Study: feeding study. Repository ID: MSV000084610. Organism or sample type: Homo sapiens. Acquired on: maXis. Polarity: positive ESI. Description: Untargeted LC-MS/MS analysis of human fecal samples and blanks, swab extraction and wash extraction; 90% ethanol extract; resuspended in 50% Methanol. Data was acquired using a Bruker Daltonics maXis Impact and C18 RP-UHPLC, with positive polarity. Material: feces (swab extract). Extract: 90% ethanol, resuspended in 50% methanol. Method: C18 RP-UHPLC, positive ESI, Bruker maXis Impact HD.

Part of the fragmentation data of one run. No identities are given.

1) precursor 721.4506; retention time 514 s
++++ [above 50% of base peak]: 721.450
+++ [20-50%]: 123.041 255.118
++ [5-20%]: 123.080 131.070 137.058 179.068 181.084 195.100 197.077 237.107 263.127 267.120 341.159 385.185 719.117 719.366 719.458

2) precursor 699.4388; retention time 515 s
++++ [above 50% of base peak]: 699.436
+++ [20-50%]: 123.042
++ [5-20%]: 123.081 131.071 137.057 177.089 179.069 181.083 195.099 197.079 209.077 223.092 237.110 255.117 311.145 329.156 385.183 397.185

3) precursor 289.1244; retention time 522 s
++++ [above 50% of base peak]: 289.124
++ [5-20%]: 81.071 83.049 95.052 97.064 109.102 111.082 121.104 123.078 135.079 137.096 139.076 145.015 165.091 205.120 287.108

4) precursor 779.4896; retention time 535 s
++++ [above 50% of base peak]: 779.487
++ [5-20%]: 123.041 123.080 137.057 157.120 181.082 193.082 195.097 209.077 237.107 255.119 295.150 329.154 385.184 399.198 403.191 425.211 777.504

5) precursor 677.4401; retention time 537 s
++++ [above 50% of base peak]: 677.437
+++ [20-50%]: 123.043 197.076 209.077 641.428 641.934
++ [5-20%]: 123.079 137.056 181.082 193.082 223.094 237.108 255.119 323.144 329.157 341.155 642.427 674.429

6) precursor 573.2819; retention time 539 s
++++ [above 50% of base peak]: 123.041 181.084 197.076 329.154
+++ [20-50%]: 123.079 137.057 139.072 183.063 195.099 209.079 223.093 237.107 251.123 253.141 255.118 295.148 311.146 571.421

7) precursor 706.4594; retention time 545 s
++++ [above 50% of base peak]: 706.456
++ [5-20%]: 123.040 123.080 131.070 137.057 181.082 193.082 195.097 197.076 209.074 237.106 255.116 329.154 341.151 403.188 670.450 670.956 671.455

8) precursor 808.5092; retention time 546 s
++++ [above 50% of base peak]: 808.508
++ [5-20%]: 97.064 123.042 123.080 131.070 137.056 157.118 181.081 195.096 197.077 211.091 253.101 255.117 329.157 385.183 387.194 403.193 443.222

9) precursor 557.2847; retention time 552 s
++++ [above 50% of base peak]: 123.041 123.079 181.081 295.149
+++ [20-50%]: 137.057 183.059 195.095 197.078 209.077 235.126 237.105 251.123 253.102 255.116 295.112 311.143 555.294 557.288

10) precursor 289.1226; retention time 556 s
++++ [above 50% of base peak]: 289.122
++ [5-20%]: 109.064 113.060 123.078 137.095 139.110 243.120 287.103
+ [below 5%]: 93.070 95.086 97.063 98.068 107.047 123.040 151.111 191.103 203.102

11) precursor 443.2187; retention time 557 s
++++ [above 50% of base peak]: 441.367
++ [5-20%]: 97.063 109.101 121.062 121.100 123.039 123.079 137.055 149.094 181.082 183.061 193.082 195.098 197.076 237.107 251.123 255.117 287.232

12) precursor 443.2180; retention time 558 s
++++ [above 50% of base peak]: 441.365
+++ [20-50%]: 123.040 123.079 137.055 181.081 197.078 237.106 255.116
++ [5-20%]: 95.085 109.064 109.100 137.093 139.072 165.089 193.080 195.095 209.074 287.235

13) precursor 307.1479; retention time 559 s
++++ [above 50% of base peak]: 305.153
+++ [20-50%]: 307.148
++ [5-20%]: 109.063 109.099 121.099 123.079 145.100 169.084 179.066 191.065 249.104 251.126
+ [below 5%]: 105.067 137.059 151.111 175.109 209.116 247.089

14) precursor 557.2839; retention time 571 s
++++ [above 50% of base peak]: 123.041 137.056 181.082 197.077 237.107
+++ [20-50%]: 123.078 183.062 193.082 195.098 209.076 223.092 251.123 255.118 295.148 311.143 313.160 329.152 555.275

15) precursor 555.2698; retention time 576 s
++++ [above 50% of base peak]: 123.040 181.081 237.106
+++ [20-50%]: 137.055 183.058 195.097 197.075 209.075 223.091 235.129 251.123 267.117 293.133 295.108 295.148 551.623 552.626 553.252

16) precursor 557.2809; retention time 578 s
++++ [above 50% of base peak]: 123.040 181.081 237.107 255.116
+++ [20-50%]: 123.078 137.056 179.065 179.102 193.081 195.097 209.076 223.092 251.122 281.132 295.112 295.148 313.159 555.273

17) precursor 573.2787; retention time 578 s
++++ [above 50% of base peak]: 123.040 137.055 181.081 197.077 255.116 329.152 571.459
+++ [20-50%]: 139.071 193.082 195.095 209.076 211.090 237.107 251.124 267.113 295.148 311.144 313.155

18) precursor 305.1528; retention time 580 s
++++ [above 50% of base peak]: 305.152
++ [5-20%]: 123.079 247.090 249.106 303.139
+ [below 5%]: 97.064 101.060 109.065 115.074 123.041 135.077 135.118 137.094 163.069 169.082 173.095 191.064 193.083

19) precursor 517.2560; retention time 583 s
++++ [above 50% of base peak]: 515.436
+++ [20-50%]: 123.041 181.081 195.096 197.076 209.076 237.106 255.118
++ [5-20%]: 97.064 123.078 137.057 193.081 211.091 251.122 253.136 271.116 515.243 515.368

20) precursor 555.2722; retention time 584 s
++++ [above 50% of base peak]: 123.041 181.082 195.098 237.106 311.144 552.629
+++ [20-50%]: 123.081 137.056 193.082 197.076 209.076 223.092 235.127 251.123 253.104 267.117 295.150 553.291

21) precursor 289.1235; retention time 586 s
++++ [above 50% of base peak]: 289.122
++ [5-20%]: 91.055 95.085 97.064 121.099 123.080 123.117
+ [below 5%]: 99.043 107.085 109.063 111.042 131.070 135.120 147.080 147.116 149.094 187.112 191.106

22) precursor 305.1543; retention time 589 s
++++ [above 50% of base peak]: 305.154
++ [5-20%]: 123.080 169.085 303.144
+ [below 5%]: 101.059 109.066 109.099 113.059 115.074 121.099 133.099 135.078 149.093 163.108 167.113 247.089 249.103 249.178

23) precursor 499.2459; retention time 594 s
++++ [above 50% of base peak]: 123.041 181.082 237.108
+++ [20-50%]: 123.079 137.057 179.065 183.061 193.082 195.097 197.078 209.078 235.129 251.121 253.139 255.119 267.118 497.262 499.243

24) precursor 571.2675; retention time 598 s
++++ [above 50% of base peak]: 123.040 181.081 209.076 237.108 255.118 311.144 329.154
+++ [20-50%]: 123.080 137.056 179.103 195.097 197.076 223.092 267.118 295.150 313.159 325.157 569.288

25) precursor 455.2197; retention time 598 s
++++ [above 50% of base peak]: 123.040 181.082 193.082 209.076 255.117 267.118
+++ [20-50%]: 97.065 123.080 137.056 191.068 197.077 207.096 223.094 237.109 295.152 325.160 453.242 455.222

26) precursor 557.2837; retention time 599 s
++++ [above 50% of base peak]: 123.040 181.082 237.108 255.118 295.149
+++ [20-50%]: 123.079 137.056 193.082 195.098 197.076 209.079 221.114 251.119 253.102 267.117 283.111 311.142 313.158

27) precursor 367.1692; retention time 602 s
++++ [above 50% of base peak]: 123.080 209.078 237.108 284.293
+++ [20-50%]: 123.042 179.068 179.105 181.084 183.061 193.080 223.093 307.152 309.166 365.162 365.189 367.171
++ [5-20%]: 121.062 285.298

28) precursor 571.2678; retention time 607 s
++++ [above 50% of base peak]: 123.040 137.055 181.082 195.097 209.077 237.107 255.119 329.156
+++ [20-50%]: 121.062 123.081 183.061 197.078 223.093 251.122 267.119 295.150 313.164 325.159

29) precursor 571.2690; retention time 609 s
++++ [above 50% of base peak]: 123.041 137.056 181.082 209.077 237.106 255.117 329.154
+++ [20-50%]: 123.080 183.061 197.078 211.091 223.093 251.123 253.103 295.148 313.158 325.159 569.288

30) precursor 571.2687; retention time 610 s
++++ [above 50% of base peak]: 123.040 181.082 195.098 197.077 209.076 237.107 329.154
+++ [20-50%]: 137.056 179.067 211.093 251.123 267.118 295.147 311.143 313.162 325.160 327.138 569.296

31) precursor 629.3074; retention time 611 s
++++ [above 50% of base peak]: 123.041 137.057 181.083 197.076 209.078 237.107 329.155
+++ [20-50%]: 179.067 183.062 193.082 195.099 255.117 267.116 295.150 311.143 313.159 323.146 341.154

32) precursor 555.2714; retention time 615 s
++++ [above 50% of base peak]: 123.041 123.079 181.082 195.098 209.077 237.106 251.123 295.149 552.631
+++ [20-50%]: 137.056 179.065 193.082 197.076 235.128 267.118 309.166 311.142 553.263

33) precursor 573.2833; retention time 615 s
++++ [above 50% of base peak]: 123.041 181.083 195.097 197.076 209.076 255.120 329.153 571.463
+++ [20-50%]: 97.063 123.079 137.056 179.103 237.107 251.123 269.135 311.142 313.159 573.285

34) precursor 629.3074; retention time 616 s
++++ [above 50% of base peak]: 123.042 137.056 195.099 197.076 209.075 255.118 329.154 341.152
+++ [20-50%]: 179.104 181.082 183.063 223.093 237.108 295.150 313.161 323.146 627.335 629.304

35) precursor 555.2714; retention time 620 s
++++ [above 50% of base peak]: 123.040 181.081 195.098 209.075 552.633
+++ [20-50%]: 123.079 137.056 179.065 179.104 193.081 197.076 237.105 251.123 255.119 295.148 309.164 311.145 553.281

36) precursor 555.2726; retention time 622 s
++++ [above 50% of base peak]: 123.041 181.083 237.107 295.150 552.630
+++ [20-50%]: 123.078 137.057 177.089 193.081 195.098 209.078 223.093 235.130 251.123 255.119 295.116 311.144 553.288

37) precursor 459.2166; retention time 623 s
++++ [above 50% of base peak]: 123.041 255.118
+++ [20-50%]: 97.063 99.045 109.102 123.080 137.057 137.095 138.063 169.085 181.083 183.061 195.098 197.076 209.078 269.132 329.154 457.238

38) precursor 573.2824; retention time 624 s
++++ [above 50% of base peak]: 123.041 123.080 137.057 181.082 197.077 209.078 329.154
+++ [20-50%]: 123.117 137.095 179.106 183.063 195.099 237.108 251.123 255.118 267.118 311.144 313.161

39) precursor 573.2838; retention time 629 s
++++ [above 50% of base peak]: 123.041 123.079 137.056 181.083 195.099 197.078 209.077 255.118 329.153
+++ [20-50%]: 97.065 139.072 179.066 183.061 211.093 237.109 311.144 325.159 571.465

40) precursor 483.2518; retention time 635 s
++++ [above 50% of base peak]: 123.041 123.079 124.086 181.082 193.083 235.128
+++ [20-50%]: 137.056 137.095 177.087 179.068 179.106 197.076 223.092 237.108 277.139 481.233 481.266 483.252

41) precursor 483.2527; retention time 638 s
++++ [above 50% of base peak]: 123.040 123.080 124.085 181.082 237.108 295.147 481.242
+++ [20-50%]: 109.101 137.056 137.094 179.067 193.083 195.097 209.077 221.114 235.130 293.131 483.254

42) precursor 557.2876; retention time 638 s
++++ [above 50% of base peak]: 123.040 123.081 137.057 137.094 181.082 195.097 237.107 255.118
+++ [20-50%]: 139.073 179.066 179.103 193.082 197.076 251.124 253.103 295.149 311.145 329.155

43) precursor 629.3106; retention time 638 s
++++ [above 50% of base peak]: 123.040 255.118 329.153
+++ [20-50%]: 123.079 137.057 139.074 181.083 195.097 197.077 209.079 237.107 253.102 311.144 313.159 323.145 325.159 341.153 627.532

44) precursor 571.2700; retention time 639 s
++++ [above 50% of base peak]: 123.041 181.082 195.097 197.077 209.077 255.119 329.155
+++ [20-50%]: 97.064 124.086 193.082 237.110 251.125 267.119 295.151 297.129 311.143 325.157 569.311

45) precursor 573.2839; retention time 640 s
++++ [above 50% of base peak]: 123.042 123.080 137.057 139.073 181.082 197.077 237.108 255.119 329.155
+++ [20-50%]: 124.087 179.067 183.062 195.098 209.077 267.118 295.149 311.144 571.465

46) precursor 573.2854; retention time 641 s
++++ [above 50% of base peak]: 123.041 123.079 137.055 179.104 181.083 195.098 255.119 329.155
+++ [20-50%]: 124.084 197.077 209.077 237.110 295.148 311.143 313.158 571.267 571.302 573.287

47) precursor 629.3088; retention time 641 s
++++ [above 50% of base peak]: 123.041 123.079 181.082 329.154
+++ [20-50%]: 137.057 139.074 183.063 195.097 197.079 209.076 211.092 237.107 255.117 311.145 313.162 323.145 325.159 627.522

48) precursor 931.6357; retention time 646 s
++++ [above 50% of base peak]: 931.636
++ [5-20%]: 117.091 123.041 175.132 186.122 197.077 233.171 255.120
+ [below 5%]: 99.080 108.085 133.084 137.054 181.083 195.099 329.156 447.287 483.246 929.638

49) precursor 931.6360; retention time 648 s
++++ [above 50% of base peak]: 931.634
++ [5-20%]: 87.043 99.079 117.090 157.102 157.120 175.132 197.076 209.077 233.174
+ [below 5%]: 115.074 123.040 123.079 139.075 251.126 325.162 447.294 929.628

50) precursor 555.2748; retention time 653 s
++++ [above 50% of base peak]: 123.041 123.079 124.087 181.083 237.107 552.630
+++ [20-50%]: 137.055 177.089 179.104 183.060 193.082 197.076 209.077 235.128 253.102 255.118 267.119 295.149

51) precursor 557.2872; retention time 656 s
++++ [above 50% of base peak]: 123.040 123.080 124.085 181.081 195.099
+++ [20-50%]: 97.064 137.057 153.090 169.084 179.104 183.062 197.077 209.076 237.106 255.119 311.145 329.154 557.289

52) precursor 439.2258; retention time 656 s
++++ [above 50% of base peak]: 124.085
+++ [20-50%]: 97.065 109.101 121.100 123.041 123.080 137.058 139.074 179.104 181.081 195.099 209.076 235.126 237.109 251.123 307.149 437.222 439.232

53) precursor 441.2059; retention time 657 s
++++ [above 50% of base peak]: 123.080 124.086
+++ [20-50%]: 97.065 113.060 121.099 123.041 125.091 137.057 137.094 181.083 195.099 197.077 209.079 237.107 251.121 255.118
++ [5-20%]: 177.087 193.083

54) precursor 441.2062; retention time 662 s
++++ [above 50% of base peak]: 123.042 123.079 124.086
+++ [20-50%]: 137.057 137.095 179.067 179.103 181.085 193.083 195.099 197.076 209.078 235.130 237.108 251.125 255.117 267.119 439.227

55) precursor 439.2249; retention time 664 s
++++ [above 50% of base peak]: 124.086
+++ [20-50%]: 97.065 109.100 123.042 123.080 177.088 181.083 193.084 209.077 255.120 437.218 439.227
++ [5-20%]: 111.079 125.094 149.131 195.097 205.080 239.088

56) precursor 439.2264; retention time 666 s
++++ [above 50% of base peak]: 123.081 124.086
+++ [20-50%]: 109.101 123.042 137.057 137.095 139.074 179.102 181.081 191.067 209.074 237.109 251.124 311.144 379.172 437.217 437.235
++ [5-20%]: 439.221

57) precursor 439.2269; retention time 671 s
++++ [above 50% of base peak]: 123.041 124.086
+++ [20-50%]: 109.101 123.080 137.097 139.073 163.071 169.086 177.089 179.106 193.085 195.098 209.076 237.108 255.119 437.228 439.229
++ [5-20%]: 137.057

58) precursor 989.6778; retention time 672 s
++++ [above 50% of base peak]: 989.678
++ [5-20%]: 115.074 117.091 157.120 175.131 215.143 233.174 563.384
+ [below 5%]: 87.044 209.076 237.113 244.166 291.215 313.200 505.341 679.451 680.464 795.532

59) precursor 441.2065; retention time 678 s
++++ [above 50% of base peak]: 123.041 123.079 124.086
+++ [20-50%]: 95.086 97.065 109.101 121.100 137.095 139.074 179.066 179.105 181.083 193.082 197.079 209.078 237.110 255.116
++ [5-20%]: 177.087

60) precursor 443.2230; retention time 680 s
++++ [above 50% of base peak]: 123.042 123.080 124.086 197.079
+++ [20-50%]: 97.063 109.101 111.080 121.100 137.095 139.075 177.087 179.067 179.105 181.084 183.060 237.108 255.120
++ [5-20%]: 99.044

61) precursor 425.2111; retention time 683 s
++++ [above 50% of base peak]: 124.086
+++ [20-50%]: 95.085 121.101 123.041 123.080 179.067 193.084 223.093 237.107 295.148
++ [5-20%]: 109.064 137.055 137.097 177.087 179.105 181.083 209.075 423.234

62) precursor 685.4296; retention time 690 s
++++ [above 50% of base peak]: 685.432
++ [5-20%]: 123.041 123.080 209.079 255.120 323.149 329.157 369.186 381.190
+ [below 5%]: 97.065 99.044 124.087 137.057 183.061 195.098 197.076 237.111 295.149

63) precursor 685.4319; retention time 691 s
++++ [above 50% of base peak]: 685.432
++ [5-20%]: 123.042 123.080 237.107 255.118 329.155
+ [below 5%]: 137.056 179.105 181.085 183.061 197.078 209.080 323.147 325.159 341.156 381.185 385.177 387.198

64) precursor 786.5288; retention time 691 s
++++ [above 50% of base peak]: 124.086
+++ [20-50%]: 495.262 551.327 607.386 663.451
++ [5-20%]: 123.042 123.080 125.087 181.083 197.077 209.078 255.120 439.201 496.266 552.330 608.391 664.456 784.523

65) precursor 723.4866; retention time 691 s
++++ [above 50% of base peak]: 495.264 551.326 607.387 663.451
+++ [20-50%]: 496.268 552.329 608.388 664.454 685.431
++ [5-20%]: 255.118 439.201 553.333 609.398 665.454 686.435
+ [below 5%]: 123.079 237.108 440.204

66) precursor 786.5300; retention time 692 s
++++ [above 50% of base peak]: 124.086
+++ [20-50%]: 495.265 551.327 607.386 608.390 663.449 664.453
++ [5-20%]: 123.041 123.081 125.090 137.056 181.082 193.083 197.079 209.077 237.109 496.267 552.330

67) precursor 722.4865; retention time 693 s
++++ [above 50% of base peak]: 495.264 551.325 607.387 663.448
+++ [20-50%]: 439.204 496.268 552.331 608.389 664.450 685.429
++ [5-20%]: 123.041 123.080 209.077 440.211 497.270 553.330 609.395 686.433

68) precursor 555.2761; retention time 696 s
++++ [above 50% of base peak]: 124.086
+++ [20-50%]: 97.065 123.041 123.079 137.055 137.095 181.082 193.082 195.098 209.076 235.128 237.108 251.125 255.118 295.151 552.630 553.292
++ [5-20%]: 311.144

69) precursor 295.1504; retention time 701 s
++++ [above 50% of base peak]: 237.108
+++ [20-50%]: 123.079 179.067 295.150
++ [5-20%]: 105.069 109.100 111.079 119.085 121.102 123.040 135.083 135.119 137.096 151.113 175.109 179.101 181.083 221.116

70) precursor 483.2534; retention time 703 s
++++ [above 50% of base peak]: 124.087
+++ [20-50%]: 123.042 123.081 181.082 195.097 209.079 223.094 235.129 237.107 295.152
++ [5-20%]: 101.060 109.101 177.088 179.105 253.104 481.238 481.274 483.257

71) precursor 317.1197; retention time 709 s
++++ [above 50% of base peak]: 317.119
++ [5-20%]: 97.065 107.082 109.101 111.046 111.083 113.060 123.080 131.086 137.096 139.077 147.117 153.090 163.109 191.105 259.131 261.139
+ [below 5%]: 271.114

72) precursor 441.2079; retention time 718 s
++++ [above 50% of base peak]: 123.041 197.078 209.077
+++ [20-50%]: 123.078 124.086 137.056 177.088 179.068 181.083 193.082 195.099 223.092 237.108 251.124 253.102 255.119 267.119 439.227

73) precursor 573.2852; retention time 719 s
++++ [above 50% of base peak]: 123.042 137.058 181.082 197.077 255.120 329.155
+++ [20-50%]: 124.085 183.062 195.100 209.077 237.109 253.138 267.116 295.148 311.142 313.160 571.270 573.279

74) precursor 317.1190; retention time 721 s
++++ [above 50% of base peak]: 317.118
++ [5-20%]: 123.081 179.139 183.068 183.093 193.120 233.114 259.131
